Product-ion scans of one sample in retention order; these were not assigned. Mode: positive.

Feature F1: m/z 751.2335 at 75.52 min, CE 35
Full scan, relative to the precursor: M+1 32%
Abundant (>30%): 557.2012. Less abundant (5-30%): 395.1317	707.3485. Low abundance (<5%): 291.2170.

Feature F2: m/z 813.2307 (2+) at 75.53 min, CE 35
Abundant (>30%): 670.1092	766.9233. Less abundant (5-30%): 395.1604	519.1066	527.1978	573.0627	605.1377	693.1948	769.1403	795.4814. Low abundance (<5%): 420.4348	422.5096	535.5367	550.6743	569.8863	581.7910	587.5259	652.4822	706.5750	759.4707	781.6934	897.1058.

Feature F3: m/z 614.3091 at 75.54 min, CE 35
Abundant (>30%): 287.1022	328.1870	470.5630	471.4584	595.3961	596.3743. Less abundant (5-30%): 269.0912	313.2557	327.3445	383.4438	399.2976	414.2311	447.2266	461.7651	480.4663	552.6802	554.2645	556.3948	557.6774	567.5989	577.6463	605.3886.

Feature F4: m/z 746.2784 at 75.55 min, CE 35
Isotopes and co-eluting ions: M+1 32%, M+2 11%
Abundant (>30%): 387.2589	437.3152	477.0812	523.2659	547.2471	551.3292	574.2583	585.2751	673.5233	701.3740	703.4210	705.2573	728.7727	729.5075	731.1834. Less abundant (5-30%): 225.0641	226.7722	449.4177	524.8083	531.4899	550.3743	645.2014.

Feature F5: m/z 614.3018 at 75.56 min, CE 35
Abundant (>30%): 328.1832	470.4649	471.2872. Less abundant (5-30%): 287.2528	327.2235	373.4515	381.2354	415.2868	434.4796	458.3141	479.3326	480.4692	553.4567	555.3250	568.1795	573.4423	583.2969	595.4493	596.3659	597.3209	601.5050	605.0665.

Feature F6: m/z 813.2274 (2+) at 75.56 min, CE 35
Abundant (>30%): 395.3349	519.0733	573.2465	670.0991	693.2441	767.1566. Less abundant (5-30%): 527.1509	535.1516	568.0867	587.1511	589.1368	605.3431	613.1700	670.7323	736.9849	769.3934	786.5939	795.0201	795.6854	798.1295	805.0659	984.3500.

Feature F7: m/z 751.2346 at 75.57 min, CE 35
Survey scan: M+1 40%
Abundant (>30%): 557.2200	707.3874. Less abundant (5-30%): 395.1834. Low abundance (<5%): 291.2015.

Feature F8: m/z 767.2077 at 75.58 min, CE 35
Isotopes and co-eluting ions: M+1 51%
Abundant (>30%): 573.1353. Less abundant (5-30%): 723.2551. Low abundance (<5%): 291.2069	410.9661	709.8034	722.6263	748.4547	749.6075.

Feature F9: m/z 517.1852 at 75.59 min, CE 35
Abundant (>30%): 177.0753	291.1620	323.1896	485.2233. Less abundant (5-30%): 355.0822	393.2968	499.4120. Low abundance (<5%): 161.0916	163.1407	188.9183	198.9873	231.1570	271.2524	279.2259	286.9137	295.2062	321.3011	374.2476	453.2761	471.4761	474.1109	498.5020.

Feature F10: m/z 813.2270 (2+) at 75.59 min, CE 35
Abundant (>30%): 767.0189	794.4551. Less abundant (5-30%): 395.1560	411.1168	462.4044	527.4838	547.3138	573.1578	579.4772	587.3045	597.1264	605.2215	625.2447	650.3382	693.2914	737.1181	751.7262	768.8270	769.4827	776.5519	789.6599	795.1655.

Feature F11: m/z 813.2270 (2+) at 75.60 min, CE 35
Abundant (>30%): 573.1994	669.9688	767.0331. Less abundant (5-30%): 323.4132	365.2112	395.1674	413.5400	457.1999	518.9657	526.8730	565.3976	587.3460	605.1456	666.2730	670.6973	672.4711	693.1093	711.5778	737.2943	769.3978	781.3994	795.2037.

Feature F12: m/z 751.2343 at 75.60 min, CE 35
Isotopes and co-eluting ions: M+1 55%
Abundant (>30%): 557.2233	558.2000	708.4012. Less abundant (5-30%): 395.1109	707.3797. Low abundance (<5%): 321.1994	396.2018	608.8077	733.2938.

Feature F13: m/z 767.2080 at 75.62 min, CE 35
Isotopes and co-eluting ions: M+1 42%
Abundant (>30%): 573.1431. Less abundant (5-30%): 411.1680	723.1566. Low abundance (<5%): 395.1656	397.2216	463.3714	604.0060	692.7969	735.5042	748.4987	749.5477.

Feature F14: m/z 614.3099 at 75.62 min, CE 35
Abundant (>30%): 471.1163	595.5015	596.2551. Less abundant (5-30%): 287.1013	293.2874	328.1473	383.3051	403.2588	409.4267	447.9822	449.0040	461.8074	469.8638	476.3011	477.3419	485.4677	521.2247	540.3455	549.0456	554.5978	567.6313	604.5355.

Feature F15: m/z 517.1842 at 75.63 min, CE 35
Abundant (>30%): 177.0775	291.2245	323.0925	485.3210. Less abundant (5-30%): 161.0659	355.0414	373.4363	471.5208	498.3186	499.4136. Low abundance (<5%): 199.1533	231.1297	271.1461	277.0574	310.7451	320.7990	365.4404	374.2923	393.0853	425.3054	453.1516	457.3619.

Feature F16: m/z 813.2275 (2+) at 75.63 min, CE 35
Abundant (>30%): 395.2217	497.2695	573.2266	587.3411	665.4661	693.3411	753.1896	766.6986	767.3453	769.3522	776.4067	794.6919. Less abundant (5-30%): 367.3988	543.2144	545.1667	605.3636	655.5732	669.1035	698.2020	754.6786	777.4300	851.7436.

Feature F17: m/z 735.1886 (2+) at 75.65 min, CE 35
Abundant (>30%): 592.1630	716.9847. Less abundant (5-30%): 299.0914	379.3617	425.3162	453.3985	478.2557	523.5259	537.3381	541.1107	572.8064	575.8336	600.4583	651.2123	662.7707	671.6598	681.6401	691.3266	693.9942	699.5690	712.8099	719.1028.

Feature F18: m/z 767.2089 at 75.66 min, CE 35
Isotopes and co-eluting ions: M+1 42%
Abundant (>30%): 573.1346. Less abundant (5-30%): 723.1964. Low abundance (<5%): 263.3120	323.3043	379.2636	411.2056	480.1510	480.7668	543.3543	545.6574	568.8293	574.0775	592.3165	614.9948	637.5940	676.3255	681.2244	713.1371	721.2308	732.3254	749.5600.

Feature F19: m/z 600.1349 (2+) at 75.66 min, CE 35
Abundant (>30%): 457.0966. Less abundant (5-30%): 457.7367	507.4128. Low abundance (<5%): 287.0421	477.0873	508.4562	515.4213	581.4352	582.5323.

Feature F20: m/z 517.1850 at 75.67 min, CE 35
Abundant (>30%): 176.9618	291.1296	323.1458	485.2492. Less abundant (5-30%): 160.9733	199.1196	354.9578	373.9395	498.4814	499.4971. Low abundance (<5%): 263.2347	271.1015	295.2447	321.2266	347.0480	393.1140	443.4687	453.1733	471.1868	473.1913	481.3162	493.9083.

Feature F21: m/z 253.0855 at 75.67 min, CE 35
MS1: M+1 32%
Abundant (>30%): 150.8941. Less abundant (5-30%): 123.0817	128.9895	152.0276	168.9026	211.0413	211.9626	225.1116	235.2085	238.0266. Low abundance (<5%): 102.9927	145.0356	147.0945	166.9819	183.0839	185.2106	195.1735	196.9122	207.0335	217.1964	225.8985	236.2912.

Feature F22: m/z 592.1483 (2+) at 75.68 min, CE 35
Abundant (>30%): 449.3622. Less abundant (5-30%): 457.8779	458.7211. Low abundance (<5%): 287.1545	407.0983	459.8244	460.9454	469.2755	470.0667	573.3920	574.3415	611.3484.

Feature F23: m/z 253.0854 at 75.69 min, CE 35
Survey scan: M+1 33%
Abundant (>30%): 150.9357	234.9739. Less abundant (5-30%): 129.0592	152.0188	169.0768	178.9104	197.1349	217.1019	225.1233	237.8234. Low abundance (<5%): 111.1046	123.0476	133.1350	161.1826	172.1844	174.9547	181.0188	185.1832	207.1837	212.2111	221.1731	251.1189.

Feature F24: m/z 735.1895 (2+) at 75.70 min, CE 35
Abundant (>30%): 425.1914	572.3459	592.1052	600.3819	716.5524	717.4523	718.2576. Less abundant (5-30%): 348.4334	442.2885	505.8442	507.3652	523.1492	563.5985	568.6774	599.3741	612.9380	621.7620	640.0410	690.1346	691.6051	698.5262	703.4913.

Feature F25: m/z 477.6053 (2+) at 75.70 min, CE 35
Abundant (>30%): 334.1812	335.1215	456.8676	459.3630. Less abundant (5-30%): 241.1765	287.1508	291.5044	333.2104	336.3501	356.5073	367.2361	383.3419	396.0594	403.0910	406.1946	419.4634	426.3427	440.9471	446.1467	460.3236	463.3429	468.0787.

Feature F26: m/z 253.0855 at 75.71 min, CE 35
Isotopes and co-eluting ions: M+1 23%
Abundant (>30%): 151.0528. Less abundant (5-30%): 128.9676	152.0048	167.1840	178.9205	197.0950	217.0883	225.0500	235.1538	238.0967. Low abundance (<5%): 103.0509	108.9177	156.8927	162.1248	169.0693	185.1881	195.1254	206.9711	211.1106	211.9209	234.0203	239.0220.

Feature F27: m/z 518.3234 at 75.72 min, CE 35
Abundant (>30%): 184.1056	500.3918. Low abundance (<5%): 177.0827	324.1989	486.2774.

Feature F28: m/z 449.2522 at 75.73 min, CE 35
Abundant (>30%): 249.1676	267.1224	285.0834	287.1092	306.0364	407.0193. Less abundant (5-30%): 146.9943	203.0588	231.1537	288.2662	297.0135	306.7801	314.9218	325.0477	403.4408	413.2076	431.2211	440.2773. Low abundance (<5%): 389.2700	414.1773	414.7879	417.2502.

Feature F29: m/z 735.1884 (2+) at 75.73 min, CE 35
Abundant (>30%): 592.1013. Less abundant (5-30%): 550.4227	716.6809	717.7635. Low abundance (<5%): 271.1034	381.1807	425.2993	427.2795	429.3671	443.3307	449.0891	549.4258	572.5922	573.4820	583.6974	609.6584	613.1786	646.4308	647.2564	689.7147	699.4870	723.5198.

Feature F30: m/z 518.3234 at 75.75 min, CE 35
Abundant (>30%): 184.0426	500.4026. Low abundance (<5%): 486.1339.

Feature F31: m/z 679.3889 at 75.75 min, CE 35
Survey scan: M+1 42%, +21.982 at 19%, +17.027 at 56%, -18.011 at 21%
Abundant (>30%): 367.2555	385.3061	506.5120	535.4316	661.1118	661.8992. Less abundant (5-30%): 349.2778	409.1622	413.2255	414.3864	415.3943	443.5401	505.3139	507.4312	512.9402	525.8731	536.4490	549.5031	600.7230	633.1996	647.2254	649.4402.

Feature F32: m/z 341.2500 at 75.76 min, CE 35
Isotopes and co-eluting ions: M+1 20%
Abundant (>30%): 323.2530. Low abundance (<5%): 106.8580	108.9682	121.0649	123.1016	135.0797	146.9755	149.0084	161.0094	173.2033	175.0587	189.0883	213.0640	217.0404	231.2055	245.2522	247.2832	251.1361	299.1966	305.2246	309.1536	313.3465.

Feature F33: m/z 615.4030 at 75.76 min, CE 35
Abundant (>30%): 523.4343	597.4149. Less abundant (5-30%): 207.1405	221.1601	247.2651	287.3541	389.3108	429.3828	471.2905	472.2153	505.3759	509.3665	557.4171	579.2679	596.3834. Low abundance (<5%): 236.9822	297.2842	331.2896	387.4122	413.2633	432.7712	465.3787.

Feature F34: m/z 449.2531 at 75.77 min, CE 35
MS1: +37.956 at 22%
Abundant (>30%): 249.1851	267.1270	284.9903	287.1342. Less abundant (5-30%): 146.8875	306.1036	314.7583	325.1682	407.2362	413.3217	430.2194	431.1595. Low abundance (<5%): 231.1371	264.0642	273.0523	288.1795	364.9734	385.2282	389.4281	391.2509	408.2701	414.2031.

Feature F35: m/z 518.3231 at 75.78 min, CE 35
Abundant (>30%): 184.0308	500.3654.

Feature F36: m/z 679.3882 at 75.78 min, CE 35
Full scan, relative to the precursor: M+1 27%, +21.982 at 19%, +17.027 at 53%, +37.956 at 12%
Abundant (>30%): 385.2716	535.3932	661.1812. Less abundant (5-30%): 287.3523	367.2633	383.3472	413.4207	414.3947	431.3397	455.3380	505.8160	506.5380	507.4598	517.4888	521.3432	536.6971	542.8001	595.1774	619.2123	623.4236	624.0449	633.5659.

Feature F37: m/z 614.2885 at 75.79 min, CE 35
Abundant (>30%): 425.5178	595.4004	596.3669. Less abundant (5-30%): 271.0372	329.3206	370.9517	383.3727	400.9193	413.2846	456.4891	464.4417	471.3532	481.2877	490.6638	494.3030	529.4976	544.3846	568.2479	569.4536	581.4695	591.0204	605.2339.

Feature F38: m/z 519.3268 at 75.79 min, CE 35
Abundant (>30%): 184.0025	500.3928	501.3915. Less abundant (5-30%): 185.0011. Low abundance (<5%): 271.0474	335.2645	372.2170	421.3669	491.5789.

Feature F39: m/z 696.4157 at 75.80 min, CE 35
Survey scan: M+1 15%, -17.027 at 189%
Abundant (>30%): 580.5247	665.8281	677.7625	678.4146	679.4733. Less abundant (5-30%): 284.2562	310.1940	323.2015	410.1770	414.1522	499.4151	519.7786	537.1845	549.3432	568.0530	579.3187	594.6066	642.3667	659.9478	660.5587	670.9536	680.9712.

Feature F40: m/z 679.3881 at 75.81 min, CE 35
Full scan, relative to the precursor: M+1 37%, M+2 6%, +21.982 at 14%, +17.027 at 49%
Abundant (>30%): 385.2650	435.2001	505.4416	506.4294	535.4910	575.3840	621.5118	643.3948	661.5781. Less abundant (5-30%): 367.2704	413.2562	414.2137	503.3262	517.3675	523.4251	545.7444	589.4051	598.7488	599.3855	635.0682	659.5912	660.6036.

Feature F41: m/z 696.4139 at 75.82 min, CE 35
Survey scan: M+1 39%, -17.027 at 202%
Abundant (>30%): 652.2291	677.4632	678.5516. Less abundant (5-30%): 310.2762	333.2592	384.6828	454.4492	464.2371	500.5263	531.4871	549.3044	594.5685	596.6021	609.4149	635.5429	636.6949	649.9727	650.6424	663.5778	679.3915	679.9930	687.3218.

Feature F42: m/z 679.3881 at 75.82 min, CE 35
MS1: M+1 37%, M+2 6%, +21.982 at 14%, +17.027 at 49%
Abundant (>30%): 287.0928	367.1323	385.3191	386.3336	404.4745	433.3641	445.9546	455.3393	495.6964	509.7983	535.5025	536.6887	549.1708	572.4117	606.0856	613.3920	630.2907	634.3009	648.0562	651.3828	662.6696	675.5441.

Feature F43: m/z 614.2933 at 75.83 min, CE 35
Abundant (>30%): 470.9918	539.6758	595.3616	596.3802. Less abundant (5-30%): 287.1958	299.2644	349.0419	365.3425	370.3367	385.1702	395.0792	426.7958	439.5057	480.3190	486.9605	503.2664	567.7213	575.5519	578.6427	583.2822	590.2225	597.4113.

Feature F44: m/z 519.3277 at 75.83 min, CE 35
Abundant (>30%): 183.9913	500.4155	501.4640. Less abundant (5-30%): 185.0092. Low abundance (<5%): 271.1908	421.4163.

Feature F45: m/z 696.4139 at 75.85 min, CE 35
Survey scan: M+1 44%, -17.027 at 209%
Abundant (>30%): 602.5419	605.9566	672.6525	677.7616	678.4634	687.4398. Less abundant (5-30%): 279.2703	293.0081	350.8640	430.3926	495.6033	522.2139	534.5145	545.8152	552.4970	601.0867	636.4352	652.0012	663.8420	665.7176	674.4294	680.4348.

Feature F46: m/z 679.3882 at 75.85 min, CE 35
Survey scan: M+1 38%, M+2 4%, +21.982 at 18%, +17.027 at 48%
Abundant (>30%): 413.4475	460.0970	527.9330	581.4637	661.7068	662.5943. Less abundant (5-30%): 385.1761	469.3370	521.3377	535.2880	536.4318	537.1121	548.6175	557.6049	575.8526	580.5359	599.4531	608.9609	613.4698	615.2159	626.5047	670.7659.

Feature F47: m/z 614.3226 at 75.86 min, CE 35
Abundant (>30%): 567.1107	578.3466	595.5179	596.4016. Less abundant (5-30%): 294.9874	351.2208	369.3667	399.0731	429.5155	435.9333	455.2158	467.4391	470.8821	473.1141	481.4979	484.3534	521.1573	525.3566	554.3732	577.6583	583.7556	597.5154.

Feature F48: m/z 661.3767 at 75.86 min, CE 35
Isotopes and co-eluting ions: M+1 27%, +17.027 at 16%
Abundant (>30%): 337.3251	445.2849	463.4167	481.4109	607.3315	643.5190. Less abundant (5-30%): 245.3014	263.1976	317.3009	319.3621	335.1623	347.2963	353.2183	371.2334	381.3450	389.2884	391.3738	421.2424	427.3347	433.4322	499.3719	642.6793.

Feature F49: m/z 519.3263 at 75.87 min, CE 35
Abundant (>30%): 184.0213	500.4151	501.4340. Less abundant (5-30%): 185.1011. Low abundance (<5%): 271.0709	335.3819	421.3739.

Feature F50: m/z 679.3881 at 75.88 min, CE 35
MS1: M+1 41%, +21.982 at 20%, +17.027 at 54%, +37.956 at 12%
Abundant (>30%): 415.6642	522.2872	537.1068	622.2134	660.8506	661.9127	662.6457. Less abundant (5-30%): 225.2233	266.0357	385.2772	405.3168	412.3968	465.1429	507.3185	509.8665	539.9304	590.2978	596.2003	603.3343	625.9034	634.1205	637.8294.

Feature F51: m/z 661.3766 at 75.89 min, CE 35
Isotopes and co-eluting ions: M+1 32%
Abundant (>30%): 337.3611	371.3862	445.3398	463.3417	481.4073. Less abundant (5-30%): 263.1078	305.3181	325.2116	335.3800	347.4033	353.3195	377.2951	389.3481	407.3222	421.3170	427.3875	433.3093	499.4176	607.4131	608.4426	625.2780	643.1005.

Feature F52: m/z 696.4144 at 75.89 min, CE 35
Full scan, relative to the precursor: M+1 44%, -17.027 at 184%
Abundant (>30%): 611.4041	679.3621. Less abundant (5-30%): 279.2478	309.2671	317.0724	485.1588	489.7239	497.2457	500.2952	521.8478	535.2249	543.7472	545.4553	555.5389	563.4698	620.8387	637.7979	641.6512	653.6537	661.6989	665.4111	669.2310.

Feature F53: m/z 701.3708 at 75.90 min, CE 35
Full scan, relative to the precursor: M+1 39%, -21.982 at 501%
Abundant (>30%): 539.4123. Less abundant (5-30%): 365.2360	540.4643. Low abundance (<5%): 347.1621	421.2692.

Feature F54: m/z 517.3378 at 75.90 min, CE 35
Abundant (>30%): 291.1071	323.0923	359.1776	485.2674	499.2916. Less abundant (5-30%): 177.0218	265.0912	271.0427	277.1781	286.1628	345.0942	354.8330	359.9682	373.8871	407.3979	443.2208	459.1865	470.9825	481.3730	494.4376	498.6505	507.9918.

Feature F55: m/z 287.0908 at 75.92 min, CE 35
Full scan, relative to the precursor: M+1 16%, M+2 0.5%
Abundant (>30%): 203.0402. Low abundance (<5%): 201.0180	202.1287	215.0947.

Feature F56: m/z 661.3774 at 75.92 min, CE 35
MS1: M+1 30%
Abundant (>30%): 337.3843	445.3849	463.4339	481.3960. Less abundant (5-30%): 261.2001	263.2165	299.3625	317.3478	351.3420	353.3584	371.3676	377.3365	389.0214	407.3412	421.3903	427.4307	480.7897	499.2980	607.4633	608.5196	642.7468	643.4374.

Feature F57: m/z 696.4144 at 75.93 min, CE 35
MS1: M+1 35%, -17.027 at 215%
Abundant (>30%): 310.9171	591.3767	649.6653	678.9859	679.7173. Less abundant (5-30%): 283.1227	307.2329	341.4235	353.3537	403.4462	411.3669	421.3406	466.5612	485.6762	520.4650	529.5969	535.1758	541.9024	572.5397	578.8351	597.3821	637.1655.

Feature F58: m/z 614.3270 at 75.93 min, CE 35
Abundant (>30%): 595.3464	596.4852. Less abundant (5-30%): 274.7599	299.0657	310.6759	352.9069	369.3504	449.3730	468.3631	488.7589	496.1898	499.3984	516.5583	523.4084	529.6409	541.0043	549.5389	555.4977	577.8339	578.6541	581.4075	605.6862.

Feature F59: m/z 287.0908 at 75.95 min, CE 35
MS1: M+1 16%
Abundant (>30%): 202.9520. Low abundance (<5%): 201.0101	214.9907.

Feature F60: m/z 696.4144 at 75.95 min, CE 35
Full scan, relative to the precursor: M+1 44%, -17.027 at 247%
Abundant (>30%): 679.3337. Less abundant (5-30%): 267.1475	339.2401	351.1920	353.1332	432.4084	468.9165	473.8519	485.3235	516.5330	534.0368	553.4089	581.3446	597.5182	599.1855	623.5742	629.9422	637.2610	641.0610	664.2971	676.9542	678.6763.

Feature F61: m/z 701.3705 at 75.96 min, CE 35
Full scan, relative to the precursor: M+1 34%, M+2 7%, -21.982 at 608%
Abundant (>30%): 539.4216. Less abundant (5-30%): 365.2648	540.4645. Low abundance (<5%): 347.1754	421.2999.

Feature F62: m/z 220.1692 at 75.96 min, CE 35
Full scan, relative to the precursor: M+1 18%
Abundant (>30%): 122.0321	123.0310. Less abundant (5-30%): 104.9921	105.9820.

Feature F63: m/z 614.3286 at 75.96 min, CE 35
Abundant (>30%): 353.1060	582.2300	595.3915	596.4117. Less abundant (5-30%): 307.3035	351.3265	414.3753	415.1719	433.8896	460.2578	473.0737	507.8411	538.4409	539.5492	551.4244	553.5672	554.6175	556.3836	577.6586	579.5375	590.5197	600.8431.

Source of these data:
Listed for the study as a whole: Petroselinum crispum, blank sample
Mass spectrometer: LTQ-FT (Thermo Fisher Scientific)
Sample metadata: cultivar: Paramount; treatment: cultivation shelf grown; organism: Petroselinum crispum; tissue: shoot
Dataset: LC-MS analysis of parsley
Repository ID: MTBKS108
